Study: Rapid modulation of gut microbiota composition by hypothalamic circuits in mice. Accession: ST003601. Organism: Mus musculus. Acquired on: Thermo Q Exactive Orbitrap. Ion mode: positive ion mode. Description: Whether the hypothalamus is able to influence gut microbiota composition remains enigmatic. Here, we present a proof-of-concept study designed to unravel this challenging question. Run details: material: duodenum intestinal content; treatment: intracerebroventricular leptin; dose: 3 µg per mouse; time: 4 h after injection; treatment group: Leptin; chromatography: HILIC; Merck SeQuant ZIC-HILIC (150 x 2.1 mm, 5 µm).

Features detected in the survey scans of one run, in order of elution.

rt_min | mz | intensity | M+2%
10.02 | 108.0682 | 6.5e5 | -
10.02 | 96.0637 | 6.5e5 | -
10.02 | 231.1449 | 5.0e5 | -
10.02 | 146.9803 | 4.2e5 | -
10.02 | 82.0417 | 2.4e5 | -
10.02 | 101.0790 | 1.5e5 | -
10.02 | 106.0523 | 1.3e5 | -
10.02 | 209.0921 | 1.0e5 | -
10.07 | 253.1178 | 9.6e5 | -
10.07 | 282.1191 | 5.2e5 | -
10.07 | 192.1016 | 2.5e5 | -
10.07 | 126.0548 | 2.0e5 | -
10.07 | 92.0023 | 1.4e5 | -
10.07 | 354.3361 | 1.3e5 | -
10.07 | 380.1807 | 1.1e5 | -
10.12 | 114.0915 | 5.4e5 | -
10.12 | 302.1704 | 3.2e5 | -
10.12 | 502.2866 | 1.6e5 | -
10.12 | 388.2533 | 1.0e5 | -
10.17 | 317.1815 | 1.3e6 | -
10.17 | 489.2663 | 5.2e5 | -
10.17 | 177.1344 | 3.8e5 | -
10.17 | 402.2340 | 3.2e5 | -
10.17 | 432.2445 | 2.5e5 | -
10.23 | 161.0920 | 7.6e5 | -
10.23 | 143.0814 | 5.4e5 | -
10.23 | 407.1589 | 5.4e5 | -
10.23 | 417.2335 | 3.9e5 | -
10.23 | 347.1921 | 3.3e5 | -
10.23 | 171.1491 | 2.6e5 | -
10.23 | 212.0949 | 1.6e5 | -
10.23 | 787.6023 | 1.5e5 | -
10.28 | 76.0757 | 1.3e6 | -
10.28 | 115.0867 | 1.2e6 | -
10.28 | 246.1445 | 1.0e6 | -
10.28 | 165.0770 | 8.0e5 | -
10.28 | 79.0291 | 7.3e5 | -
10.28 | 204.1229 | 5.8e5 | -
10.28 | 66.0340 | 3.0e5 | -
10.28 | 555.3127 | 2.6e5 | -
10.28 | 354.1656 | 1.3e5 | -
10.33 | 141.0658 | 1.3e6 | -
10.33 | 86.0600 | 1.1e6 | -
10.33 | 334.1392 | 8.7e5 | -
10.33 | 468.3178 | 6.7e5 | -
10.33 | 83.0628 | 5.4e5 | -
10.33 | 515.2818 | 3.9e5 | -
10.33 | 373.2076 | 3.8e5 | -
10.33 | 318.1655 | 3.6e5 | -
10.33 | 387.2599 | 2.1e5 | -
10.33 | 502.2504 | 1.8e5 | -
10.33 | 480.2808 | 1.7e5 | -
10.33 | 391.2177 | 1.2e5 | -
10.39 | 74.0600 | 1.0e6 | -
10.39 | 446.2239 | 9.5e5 | -
10.39 | 130.1591 | 9.2e5 | -
10.39 | 132.1071 | 9.0e5 | -
10.39 | 196.0967 | 7.6e5 | -
10.39 | 331.1969 | 6.0e5 | -
10.39 | 88.0757 | 5.7e5 | -
10.39 | 62.0602 | 4.0e5 | -
10.39 | 316.1860 | 2.9e5 | -
10.39 | 298.1145 | 2.4e5 | -
10.39 | 142.1227 | 2.2e5 | -
10.39 | 444.2446 | 1.6e5 | -
10.39 | 375.1870 | 9.9e4 | -
10.39 | 155.0814 | 9.6e4 | -
10.44 | 105.0423 | 1.2e6 | -
10.44 | 137.0457 | 1.1e6 | -
10.44 | 122.0269 | 9.9e5 | -
10.44 | 67.0418 | 6.3e5 | -
10.44 | 320.1810 | 5.0e5 | -
10.44 | 162.0942 | 4.9e5 | -
10.44 | 106.0863 | 4.6e5 | -
10.44 | 134.0812 | 4.5e5 | -
10.44 | 234.1487 | 3.0e5 | -
10.44 | 184.1332 | 1.8e5 | -
10.44 | 215.1387 | 1.7e5 | -
10.44 | 206.1174 | 1.5e5 | -
10.44 | 145.1335 | 1.2e5 | -
10.44 | 69.0448 | 1.1e5 | -
10.44 | 115.0632 | 1.1e5 | -
10.44 | 502.4972 | 1.0e5 | -
10.44 | 348.1755 | 7.6e4 | -
10.44 | 556.3138 | 7.3e4 | -
10.49 | 74.0964 | 1.7e6 | -
10.49 | 162.1687 | 1.3e6 | -
10.49 | 103.0389 | 1.2e6 | -
10.49 | 267.1334 | 1.1e6 | -
10.49 | 162.0996 | 7.9e5 | -
10.49 | 357.2488 | 6.1e5 | -
10.49 | 133.0988 | 6.0e5 | -
10.49 | 126.0550 | 5.9e5 | -
10.49 | 178.0865 | 4.5e5 | -
10.49 | 186.1487 | 4.4e5 | -
10.49 | 116.1069 | 4.4e5 | -
10.49 | 213.1232 | 4.2e5 | -
10.49 | 172.1330 | 4.1e5 | -
10.49 | 138.1157 | 4.1e5 | -
10.49 | 200.1642 | 4.0e5 | -
